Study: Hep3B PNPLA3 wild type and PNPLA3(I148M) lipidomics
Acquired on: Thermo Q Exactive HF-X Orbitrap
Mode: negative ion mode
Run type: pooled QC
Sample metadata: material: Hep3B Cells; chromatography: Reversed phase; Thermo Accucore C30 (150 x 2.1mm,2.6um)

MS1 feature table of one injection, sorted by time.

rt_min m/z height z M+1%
21.61 248.9757 9.3e4 - -
21.61 392.9559 5.6e4 - -
21.61 469.9129 4.7e4 - -
21.61 373.0497 4.0e4 - -
21.62 499.4354 2.5e5 1 36
21.62 249.0351 1.7e5 - -
21.62 296.8927 8.2e4 - -
21.62 457.3883 6.3e4 - -
21.62 367.9605 5.5e4 - -
21.62 503.9354 4.5e4 - -
21.62 206.9421 4.3e4 - -
21.62 546.9266 4.1e4 - -
21.62 300.9197 3.9e4 - -
21.63 667.6244 8.8e4 - -
21.63 612.5643 6.2e4 - -
21.63 352.9878 4.8e4 - -
21.63 396.9675 3.9e4 - -
21.65 442.8939 1.1e5 - -
21.65 333.9379 8.2e4 - -
21.65 214.4464 7.6e4 - -
21.65 674.9343 6.7e4 - -
21.65 695.6546 6.2e4 - -
21.65 645.1506 4.1e4 - -
21.66 556.5018 1.2e5 - -
21.66 510.8812 9.6e4 - -
21.66 793.6283 8.2e4 1 61
21.66 715.6130 6.0e4 - -
21.66 280.8983 5.9e4 - -
21.66 672.8595 4.2e4 - -
21.66 324.9683 4.2e4 - -
21.66 482.3359 4.2e4 - -
21.66 724.8731 4.1e4 - -
21.66 528.9307 4.0e4 - -
21.68 656.8850 2.2e5 - -
21.68 274.9766 2.1e5 - -
21.68 538.9591 1.2e5 - -
21.68 859.5863 8.4e4 - -
21.68 248.8840 8.2e4 - -
21.68 410.9514 7.8e4 - -
21.68 578.8688 7.0e4 - -
21.68 624.8682 3.9e4 - -
21.69 572.9241 6.7e4 - -
21.69 444.8911 5.3e4 - -
21.73 678.6849 7.3e4 - -
21.79 404.9292 6.5e4 - -
21.79 336.9415 4.4e4 - -
21.79 973.8435 4.0e4 1 78
21.81 425.4000 2.2e5 - -
21.81 705.7130 1.3e5 - -
21.81 677.6818 1.3e5 - -
21.81 747.7598 6.6e4 - -
21.81 789.8065 5.3e4 1 58
21.81 734.7481 4.7e4 - -
21.81 560.4428 4.7e4 - -
21.81 739.7183 3.9e4 - -
21.81 497.4579 3.8e4 - -
21.83 402.9845 2.2e5 - -
21.83 311.1686 2.1e5 - -
21.83 484.9998 1.6e5 1 19
21.83 325.1841 1.6e5 - -
21.83 241.9960 1.4e5 2 20
21.83 579.5720 1.1e5 1 50
21.83 663.6664 9.9e4 - -
21.83 498.1532 8.7e4 1 26
21.83 249.0301 6.5e4 - -
21.83 587.4715 6.1e4 1 39
21.83 242.9945 5.1e4 - -
21.83 767.7501 3.9e4 1 66
21.83 615.5023 3.8e4 - -
21.83 265.9506 3.8e4 - -
21.84 470.9719 1.6e5 - -
21.84 374.9065 1.4e5 - -
21.84 691.6973 1.2e5 1 54
21.84 496.4817 9.2e4 1 24
21.84 559.4398 7.6e4 - -
21.84 552.5444 7.2e4 - -
21.84 333.9380 6.7e4 - -
21.84 539.5047 6.1e4 - -
21.84 805.5794 4.2e4 - -
21.84 556.8806 3.7e4 - -
21.86 719.7287 8.9e4 1 49
21.86 297.1528 7.6e4 - -
21.86 566.5599 7.5e4 - -
21.86 706.7165 6.9e4 - -
21.86 569.4949 3.8e4 - -
21.87 537.5251 1.9e5 - -
21.87 339.1999 1.0e5 - -
21.87 531.4082 6.0e4 - -
21.87 567.5366 5.3e4 - -
21.87 622.6227 4.6e4 - -
21.87 396.9677 4.3e4 - -
21.87 503.8816 3.9e4 - -
21.89 334.9972 2.0e5 - -
21.89 733.7445 9.2e4 - -
21.89 773.6414 5.6e4 1 59
21.90 1013.8761 1.3e5 1 73
21.90 308.9159 6.4e4 - -
21.92 306.9190 2.0e5 - -
21.92 244.9005 1.8e5 - -
21.92 238.9316 1.8e5 - -
21.92 218.8775 9.7e4 - -
21.92 359.0706 7.3e4 - -
21.92 464.9548 5.5e4 - -
21.92 248.9845 5.1e4 - -
21.92 453.9260 5.0e4 - -
21.93 538.9594 1.2e5 - -
21.93 204.9699 1.2e5 - -
21.93 296.8929 9.3e4 - -
21.93 430.0690 7.0e4 - -
21.93 214.4422 6.4e4 - -
21.93 373.0499 5.4e4 - -
21.93 401.9254 5.1e4 - -
21.95 536.8839 2.0e5 - -
21.95 481.3322 9.6e4 - -
21.95 514.8930 9.2e4 - -
21.95 367.9606 5.9e4 - -
21.95 444.8911 4.9e4 - -
21.95 266.9322 4.5e4 - -
21.96 274.9767 2.6e5 - -
21.96 286.0267 1.5e5 - -
21.96 250.1083 6.8e4 - -
21.96 572.9243 6.3e4 - -
21.96 247.8199 6.0e4 - -
21.96 376.9037 5.3e4 - -
21.96 247.8125 3.7e4 - -
21.98 248.8904 1.4e5 - -
21.98 248.9405 7.5e4 - -
21.98 248.9882 6.0e4 - -
21.98 348.9540 5.9e4 - -
21.99 248.8850 1.4e5 - -
21.99 436.9493 1.0e5 - -
21.99 273.9805 6.0e4 - -
21.99 329.2332 4.3e4 - -
22.01 248.9361 5.9e4 - -
22.01 596.9181 5.2e4 - -
22.01 364.8794 5.1e4 - -
22.01 503.9356 4.5e4 - -
22.01 392.9560 4.5e4 - -
22.02 214.4453 6.7e4 - -
22.02 473.2825 6.2e4 - -
22.02 645.1506 4.2e4 - -
22.04 606.9472 8.6e4 - -
22.05 546.9264 5.0e4 - -
22.08 229.9055 6.0e4 - -
22.13 213.9105 6.0e4 - -
22.17 811.5820 4.4e4 1 53
22.19 797.6026 3.4e5 1 54
22.19 859.5877 2.0e5 1 50
22.19 843.5932 7.9e4 - -
22.19 769.5702 5.9e4 - -
22.19 839.6187 5.4e4 1 62
22.19 777.6344 5.3e4 1 71
22.19 742.6325 3.9e4 - -
22.19 629.4430 3.8e4 - -
22.20 248.9723 3.3e5 - -
22.20 793.6290 1.7e5 1 46
22.20 637.5909 6.8e4 1 43
22.23 214.4427 7.0e4 - -
22.23 295.9511 4.9e4 - -
22.25 761.7755 6.4e4 1 64
22.25 460.9433 5.3e4 - -
22.25 248.9361 4.3e4 - -
22.25 817.8378 4.2e4 - -
22.26 241.9960 1.1e5 - -
22.26 775.7908 5.4e4 1 43
22.26 308.9161 4.7e4 - -
22.26 486.9462 3.9e4 - -
22.26 803.8226 3.9e4 - -
22.26 265.9506 3.9e4 - -
22.26 528.9307 3.8e4 - -
22.28 674.9345 7.0e4 - -
22.28 646.8567 5.9e4 - -
22.28 469.9130 4.7e4 - -
22.30 312.8881 4.2e4 - -
22.31 742.9223 4.8e4 - -
22.32 410.9514 6.5e4 - -
22.35 250.1087 6.6e4 - -
22.35 407.1687 5.7e4 - -
22.37 566.9014 4.2e4 - -
22.38 782.8319 3.9e4 - -
22.40 248.9723 3.4e5 - -
22.40 442.8940 1.3e5 - -
22.40 249.0339 1.2e5 - -
22.40 248.9760 7.4e4 - -
22.40 247.8196 5.1e4 - -
22.40 248.9406 5.1e4 - -
22.40 277.1445 5.0e4 - -
22.40 556.8805 4.7e4 - -
22.41 510.8812 8.9e4 - -
22.41 296.8928 8.1e4 - -
22.41 578.8689 8.1e4 - -
22.41 214.4441 6.0e4 - -
22.41 280.8983 5.8e4 - -
22.41 248.9842 5.4e4 - -
22.41 248.9320 5.3e4 - -
22.41 537.9010 4.6e4 - -
22.41 373.0499 4.3e4 - -
22.43 248.8852 9.4e4 - -
22.43 249.0294 8.8e4 - -
22.43 650.8675 3.9e4 - -
